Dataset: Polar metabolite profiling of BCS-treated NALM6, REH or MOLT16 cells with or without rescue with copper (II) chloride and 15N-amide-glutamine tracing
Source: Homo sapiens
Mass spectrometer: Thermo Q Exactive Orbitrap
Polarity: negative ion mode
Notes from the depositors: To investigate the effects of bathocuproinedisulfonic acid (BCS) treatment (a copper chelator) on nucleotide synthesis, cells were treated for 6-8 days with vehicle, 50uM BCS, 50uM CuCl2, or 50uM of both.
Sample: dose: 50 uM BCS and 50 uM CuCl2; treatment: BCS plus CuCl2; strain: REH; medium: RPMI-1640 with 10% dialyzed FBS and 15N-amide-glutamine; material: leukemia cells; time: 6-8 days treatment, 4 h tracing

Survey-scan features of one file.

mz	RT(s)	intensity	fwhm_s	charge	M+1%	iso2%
390.983	732	6.2e5	20	1	16	-
138.972	732	2.4e5	14	-	-	-
402.996	732	1.6e5	15	-	-	-
185.113	732	1.6e5	85	-	-	-
504.931	733	5.7e5	14	-	-	-
133.016	734	1.4e6	43	1	4	-
252.461	734	9.6e5	16	2	26	-
186.006	734	8.8e5	18	1	7	-
231.016	734	4.3e5	14	-	-	-
403.993	734	4.2e5	18	1	10	-
442.018	734	2.0e5	14	-	-	-
174.042	734	1.9e5	17	-	-	-
111.010	735	1.8e6	37	-	-	-
365.037	735	3.7e5	18	1	17	-
142.016	735	3.7e5	18	-	-	-
507.926	735	2.8e5	14	1	21	-
392.905	735	2.2e5	17	1	23	-
316.032	735	2.0e5	16	1	8	-
391.034	736	3.1e5	25	-	-	-
318.047	737	3.0e5	15	1	13	-
415.957	737	2.7e5	17	-	-	-
177.005	737	2.1e5	21	-	-	-
123.011	737	2.0e5	57	-	-	-
305.063	737	2.0e5	14	-	-	-
290.968	738	3.2e5	14	-	-	-
212.990	740	2.9e5	17	-	-	-
124.018	740	2.6e5	17	-	-	-
244.047	741	4.3e5	12	-	-	-
294.994	741	5.2e5	20	-	-	-
208.019	743	3.2e5	15	1	23	-
360.972	743	3.1e5	18	1	6	-
108.005	743	2.6e5	24	-	-	-
372.972	743	2.6e5	20	1	19	-
168.992	743	2.4e5	18	-	-	-
163.026	744	2.6e6	17	1	5	-
310.989	744	6.9e5	15	1	8	5
197.997	744	2.7e5	32	-	-	-
361.053	744	2.2e5	12	-	-	-
111.010	746	2.4e6	12	1	5	-
388.967	746	3.2e5	14	1	15	-
96.970	747	6.0e5	184	-	-	-
197.978	747	3.6e5	24	-	-	-
309.993	747	1.8e5	13	-	-	-
426.071	749	3.0e5	20	-	-	-
251.471	749	2.2e5	17	-	-	-
333.047	749	1.8e5	33	-	-	-
106.997	750	1.2e6	23	-	-	-
128.037	750	9.2e5	38	-	-	-
481.978	750	5.6e5	15	-	-	-
483.973	751	9.1e5	17	-	-	-
87.009	752	7.6e5	9	-	-	-
482.976	752	4.3e5	14	-	-	-
421.064	752	3.3e5	17	1	16	-
251.969	752	2.5e5	12	-	-	-
219.015	752	1.8e5	15	-	-	-
110.993	753	8.0e5	17	-	-	-
505.943	753	3.0e5	15	1	28	10
382.064	754	4.9e5	16	1	16	3
247.010	755	5.0e5	12	-	-	-
252.468	755	4.9e5	17	2	28	-
449.058	755	2.8e5	14	-	-	-
382.052	755	2.2e5	16	1	26	-
504.946	755	1.8e5	17	-	-	-
363.039	756	5.3e5	25	1	14	-
380.053	756	4.2e5	15	-	-	-
274.058	756	2.5e5	14	-	-	-
137.037	756	1.8e5	416	-	-	-
177.031	756	1.7e5	18	-	-	-
381.049	758	1.8e6	14	-	-	-
197.913	758	3.5e5	6	-	-	-
153.990	758	3.1e5	15	-	-	-
359.026	758	2.5e5	17	-	-	-
184.026	758	2.2e5	17	-	-	-
360.058	759	3.2e5	15	1	15	-
337.042	759	4.6e5	29	-	-	-
458.903	759	3.0e5	27	-	-	-
155.020	759	2.3e5	50	-	-	-
154.048	759	1.6e5	8	-	-	-
151.995	761	1.1e6	18	-	-	-
390.069	761	3.7e5	15	1	17	-
166.016	761	3.0e5	14	-	-	-
304.079	761	2.8e5	11	-	-	-
140.037	761	2.6e5	18	-	-	-
167.990	761	2.0e5	20	-	-	-
123.996	761	2.0e5	6	-	-	-
291.036	761	1.8e5	22	-	-	-
197.997	762	2.0e6	14	-	-	-
197.978	762	1.7e6	12	-	-	-
108.005	762	1.4e6	11	1	8	10
198.063	762	7.0e5	12	-	-	-
154.998	762	5.9e5	17	-	-	-
154.004	762	5.5e5	8	-	-	-
164.019	762	1.9e5	18	-	-	-
123.988	762	1.7e5	17	-	-	-
197.996	764	1.6e6	12	-	-	-
135.988	764	8.7e5	17	-	-	-
138.988	764	8.1e5	15	-	-	-
107.993	764	5.9e5	15	-	-	-
229.977	764	2.6e5	42	-	-	-
185.988	764	1.8e5	59	-	-	-
330.048	765	2.1e5	13	-	-	-
219.969	765	9.2e5	20	1	10	-
168.985	765	8.4e5	15	-	-	-
418.964	765	7.2e5	12	1	23	15
117.021	765	6.1e5	59	-	-	-
125.008	765	3.1e5	17	-	-	-
153.948	765	2.4e5	14	-	-	-
303.037	765	1.7e5	15	-	-	-
319.031	767	8.9e5	15	-	-	-
129.021	767	2.2e6	14	1	6	-
197.979	767	1.8e6	12	-	-	-
108.005	767	1.6e6	8	-	-	-
200.987	767	1.1e6	17	1	11	-
136.996	767	1.0e6	15	-	-	-
461.058	767	9.9e5	15	1	19	7
197.915	767	7.6e5	12	-	-	-
154.986	767	4.4e5	17	-	-	-
139.995	767	4.0e5	17	-	-	-
108.994	767	3.9e5	18	-	-	-
156.003	767	3.4e5	20	-	-	-
154.995	767	2.8e5	14	-	-	-
259.962	767	2.7e5	17	-	-	-
177.042	767	2.0e5	27	-	-	-
372.058	767	2.0e5	12	1	35	-
98.490	768	6.4e5	17	-	-	-
172.027	768	3.6e5	45	-	-	-
198.016	768	2.8e5	9	-	-	-
339.057	768	2.7e5	18	1	17	-
131.000	768	1.8e5	54	-	-	-
287.042	768	1.8e5	13	-	-	-
388.946	768	1.7e5	27	-	-	-
236.998	770	2.3e5	26	-	-	-
116.001	770	2.5e5	35	-	-	-
259.046	770	1.9e5	17	-	-	-
226.019	770	1.6e5	20	-	-	-
378.049	771	2.5e5	46	-	-	-
216.016	771	1.1e6	41	-	-	-
349.042	771	2.8e5	13	1	25	-
251.042	771	2.7e5	11	-	-	-
125.026	771	2.3e5	47	-	-	-
331.032	771	1.8e5	18	1	7	-
215.978	771	1.7e5	24	-	-	-
337.960	773	2.8e5	9	-	-	-
197.913	773	1.8e5	12	-	-	-
197.998	776	6.7e5	8	-	-	-
87.009	776	5.0e5	8	-	-	-
214.986	779	2.9e5	29	-	-	-
219.176	779	2.2e5	471	-	-	-
134.995	780	2.7e5	18	-	-	-
115.078	780	1.7e5	374	-	-	-
87.009	784	5.5e5	8	-	-	-
427.054	784	4.6e5	24	-	-	-
256.956	785	1.3e6	21	1	7	-
257.982	785	8.5e5	3	-	-	-
138.967	785	5.5e5	26	-	-	-
337.042	787	9.1e5	15	1	10	-
116.989	788	2.2e5	20	-	-	-
138.988	790	2.0e6	6	-	-	-
169.993	790	2.0e6	6	-	-	-
135.032	790	1.9e6	129	1	4	-
512.956	790	1.7e6	3	1	18	-
229.987	790	1.1e6	3	-	-	-
276.988	790	7.1e5	3	-	-	-
350.976	790	5.7e5	3	-	-	-
426.938	790	5.6e5	3	1	18	14
364.991	790	5.6e5	3	1	18	11
260.994	790	4.9e5	3	-	-	-
416.948	790	3.2e5	3	-	-	-
293.016	790	2.1e5	5	-	-	-
98.743	790	1.7e5	5	-	-	-
151.982	790	1.7e5	6	-	-	-
524.976	791	6.2e5	18	1	13	6
521.985	791	5.3e5	17	-	-	-
546.944	791	4.4e5	17	-	-	-
116.981	791	1.9e5	9	-	-	-
128.037	793	8.1e5	12	-	-	-
178.959	793	1.8e5	29	-	-	-
272.969	794	1.7e5	17	-	-	-
543.953	794	4.0e5	19	1	41	31
580.026	794	1.9e5	14	1	23	-
522.981	795	1.6e5	19	-	-	-
141.021	796	7.0e5	20	1	7	-
345.058	799	7.5e5	14	1	13	-
219.016	799	6.3e5	17	-	-	-
315.995	799	2.6e5	15	-	-	-
312.037	800	3.3e5	17	1	15	-
128.037	800	8.5e5	12	-	-	-
289.021	801	1.9e5	16	1	13	-
129.021	802	1.2e6	29	-	-	-
349.042	803	4.8e5	17	-	-	-
231.016	804	2.2e5	14	1	12	-
159.031	805	2.3e5	14	-	-	-
245.031	808	2.4e5	14	-	-	-
348.030	808	5.4e5	15	-	-	-
129.021	812	1.2e6	49	-	-	-
313.005	812	3.4e5	67	-	-	-
187.967	812	1.9e5	17	-	-	-
259.010	814	2.8e5	15	-	-	-
257.982	817	9.2e5	3	1	14	25
337.042	817	6.2e5	30	1	13	-
215.998	817	1.6e5	18	-	-	-
229.960	818	3.5e5	21	1	10	9
138.021	819	8.6e5	21	-	-	-
143.000	822	1.7e5	49	-	-	-
128.037	825	7.8e5	9	-	-	-
117.021	825	5.1e5	358	-	-	-
292.979	825	1.7e5	17	-	-	-
319.032	831	5.2e5	17	-	-	-
138.021	832	8.6e5	9	-	-	-
345.058	834	6.5e5	14	1	13	-
373.042	835	2.6e5	12	-	-	-
110.026	837	7.0e5	17	1	7	-
216.052	837	6.7e5	14	1	8	-
159.529	837	6.6e5	15	2	14	-
685.098	837	2.6e5	12	1	29	11
284.042	837	2.3e5	12	1	13	-
172.063	837	2.3e5	14	-	-	-
342.045	838	1.9e6	15	1	10	2
663.116	838	4.7e5	11	1	29	9
240.052	838	2.0e6	12	1	10	-
128.037	838	9.2e5	24	-	-	-
424.037	838	3.2e5	12	-	-	-
386.009	838	2.1e5	16	1	13	-
146.048	838	2.0e5	18	-	-	-
502.015	838	1.9e5	12	1	24	-
435.079	838	1.8e5	35	-	-	-
196.063	838	1.6e5	12	-	-	-
364.027	840	5.4e5	15	-	-	-
273.062	840	2.6e5	14	1	16	-
358.019	840	1.7e5	15	-	-	-
335.063	841	7.0e5	16	-	-	-
76.970	841	5.1e5	378	-	-	-
424.055	841	2.7e5	18	1	19	-
275.042	841	2.0e5	17	1	13	-
143.109	843	2.4e5	470	-	-	-
217.036	843	2.0e5	21	-	-	-
138.021	844	8.0e5	90	-	-	-
89.025	844	5.8e5	38	-	-	-
153.114	851	2.0e5	20	-	-	-
129.021	861	1.2e6	70	-	-	-
347.027	869	1.1e6	19	1	14	-
131.084	877	9.3e5	24	1	7	-
89.025	877	5.5e5	29	-	-	-
235.080	878	2.2e5	22	-	-	-
178.061	878	2.7e5	26	-	-	-
369.199	878	1.7e5	15	1	12	-
183.114	880	1.5e6	23	-	-	-
195.088	880	5.1e5	26	-	-	-
205.096	880	2.1e5	24	-	-	-
138.095	883	2.9e5	24	-	-	-
116.930	890	3.7e5	49	-	-	-
194.907	892	4.1e5	47	-	-	-
519.051	895	2.0e5	18	1	18	-
254.983	896	3.3e5	15	1	7	4
89.025	902	5.1e5	6	-	-	-
89.025	907	5.5e5	23	-	-	-
170.011	907	2.1e5	161	-	-	-
214.001	908	5.5e5	151	-	-	-
95.981	916	2.7e5	20	-	-	-
298.914	925	1.6e5	253	-	-	-
384.004	927	2.1e5	17	1	16	-
141.021	929	2.0e5	17	-	-	-
128.037	932	6.9e5	28	-	-	-
89.025	932	5.3e5	17	-	-	-
129.021	933	8.4e5	11	-	-	-
138.021	941	6.9e5	15	-	-	-
127.005	941	3.5e5	18	1	6	-
213.983	946	1.5e6	37	1	8	-
138.021	946	6.6e5	9	-	-	-
258.922	946	2.8e5	289	-	-	-
378.989	947	5.3e5	19	1	16	-
168.985	947	2.0e5	25	-	-	-
426.956	947	1.7e5	25	-	-	-
89.025	949	5.1e5	17	-	-	-
127.005	949	3.4e5	32	-	-	-
129.021	950	7.8e5	5	-	-	-
432.943	950	2.6e5	20	1	18	-
198.956	952	1.8e5	307	-	-	-
167.977	952	1.7e5	20	-	-	-
129.021	956	8.0e5	22	-	-	-
95.981	956	3.1e5	66	-	-	-
145.016	962	7.8e5	85	-	-	-
335.009	964	2.7e5	23	1	14	5
141.003	966	3.2e5	20	-	-	-
96.970	970	3.2e5	110	-	-	-
138.021	972	6.5e5	17	-	-	-
389.476	986	1.9e5	25	-	-	-
129.021	992	7.8e5	51	-	-	-
363.978	993	4.3e5	20	1	14	-
138.021	995	6.2e5	65	-	-	-
89.025	995	5.5e5	76	-	-	-
127.005	998	3.2e5	79	1	6	-
94.993	1004	2.6e5	143	-	-	-
232.926	1015	2.9e5	231	-	-	-
154.949	1016	6.0e5	270	-	-	-
128.037	1018	6.8e5	28	-	-	-
406.903	1018	2.3e5	188	-	-	-
94.993	1023	2.8e5	17	-	-	-
129.021	1027	6.5e5	6	-	-	-
425.972	1034	1.9e5	17	1	15	-
128.037	1035	6.6e5	29	-	-	-
129.021	1037	6.9e5	14	-	-	-
145.016	1051	6.4e5	39	-	-	-
328.926	1051	3.5e5	219	-	-	-
172.959	1057	1.4e6	271	-	-	-
250.949	1066	2.6e5	215	-	-	-
314.887	1066	1.9e5	202	-	-	-
96.970	1069	3.2e5	84	-	-	-
180.960	1072	1.8e5	224	-	-	-
128.037	1074	6.7e5	17	-	-	-
138.021	1075	5.6e5	23	-	-	-
128.037	1081	6.6e5	14	-	-	-
89.025	1083	5.1e5	60	-	-	-
129.021	1091	5.8e5	6	-	-	-
172.972	1092	1.9e5	219	-	-	-
138.021	1100	5.4e5	19	-	-	-
145.016	1103	5.3e5	9	-	-	-
204.914	1105	1.8e5	232	-	-	-
145.016	1109	5.0e5	6	-	-	-
89.025	1109	4.8e5	23	-	-	-
365.994	1109	2.9e5	24	-	-	-
254.920	1109	1.7e5	141	-	-	-
94.993	1111	4.0e5	91	-	-	-
244.907	1116	2.1e5	85	-	-	-
310.878	1117	1.9e5	34	-	-	-
94.993	1123	3.7e5	12	-	-	-
99.009	1125	3.1e5	7	-	-	-
128.037	1126	6.5e5	99	-	-	-
185.113	1129	1.7e5	367	-	-	-
122.964	1131	2.1e5	9	-	-	-
979.343	1131	2.0e5	10	-	-	-
931.192	1131	1.9e5	9	-	-	-
200.959	1132	2.1e5	10	-	-	-
838.393	1132	2.1e5	13	-	-	-
162.906	1132	2.1e5	7	-	-	-
188.931	1132	2.1e5	7	-	-	-
966.013	1132	2.0e5	10	-	-	-
163.016	1132	1.9e5	9	-	-	-
895.705	1132	1.8e5	6	-	-	-
188.949	1132	1.8e5	7	-	-	-
124.003	1134	3.6e5	10	-	-	-
127.005	1134	3.0e5	12	-	-	-
898.206	1134	1.8e5	9	-	-	-
82.975	1135	1.1e6	9	-	-	-
228.917	1135	2.9e5	8	-	-	-
789.739	1135	2.7e5	18	-	-	-
122.974	1135	2.6e5	9	-	-	-
873.714	1135	2.3e5	10	-	-	-
71.014	1135	2.2e5	6	-	-	-
767.748	1135	1.9e5	12	-	-	-
79.865	1135	1.9e5	6	-	-	-
162.954	1136	7.8e5	7	-	-	-
150.964	1136	3.1e5	19	-	-	-
458.828	1136	2.8e5	23	-	-	-
184.969	1138	2.7e6	38	-	-	-
122.964	1138	3.3e5	6	-	-	-
229.025	1138	3.2e5	11	-	-	-
334.924	1138	2.4e5	20	-	-	-
400.904	1138	2.0e5	5	-	-	-
236.998	1138	1.8e5	5	-	-	-
123.005	1138	1.7e5	36	-	-	-
144.977	1139	2.3e6	15	-	-	-
286.891	1139	6.5e5	23	-	-	-
392.855	1139	5.4e5	20	-	-	-
124.003	1139	5.1e5	14	-	-	-
188.949	1139	3.8e5	7	-	-	-
567.831	1139	2.8e5	4	-	-	-
103.414	1139	2.4e5	9	-	-	-
220.919	1139	2.0e5	18	-	-	-
140.935	1139	2.0e5	13	-	-	-
970.683	1141	9.5e5	20	-	-	-
654.789	1141	8.7e5	19	-	-	-
162.968	1141	7.5e5	13	-	-	-
180.928	1141	7.5e5	32	-	-	-
352.863	1141	6.3e5	24	-	-	-
560.818	1141	5.3e5	18	-	-	-
163.996	1141	5.1e5	30	-	-	-
696.772	1141	4.9e5	19	-	-	-
248.896	1141	3.8e5	7	-	-	-
653.797	1141	3.7e5	10	-	-	-
100.219	1141	2.0e5	25	-	-	-
416.947	1141	1.9e5	36	-	-	-
401.370	1142	2.5e6	22	-	-	-
335.399	1142	2.3e5	22	-	-	-
96.989	1142	2.3e6	36	-	-	-
877.708	1142	1.9e6	22	-	-	-
526.829	1142	1.8e6	20	-	-	-
272.922	1142	1.7e6	9	-	-	-
164.966	1142	1.5e6	32	-	-	-
758.754	1142	1.1e6	20	-	-	-
228.944	1142	1.1e6	28	-	-	-
277.925	1142	1.0e6	24	-	-	-
295.406	1142	9.8e5	16	-	-	-
767.414	1142	8.1e5	26	-	-	-
246.899	1142	7.5e5	30	-	-	-
123.972	1142	5.5e5	16	-	-	-
185.977	1142	5.5e5	26	-	-	-
362.892	1142	5.4e5	23	-	-	-
315.402	1142	5.1e5	5	-	-	-
707.771	1142	5.1e5	7	-	-	-
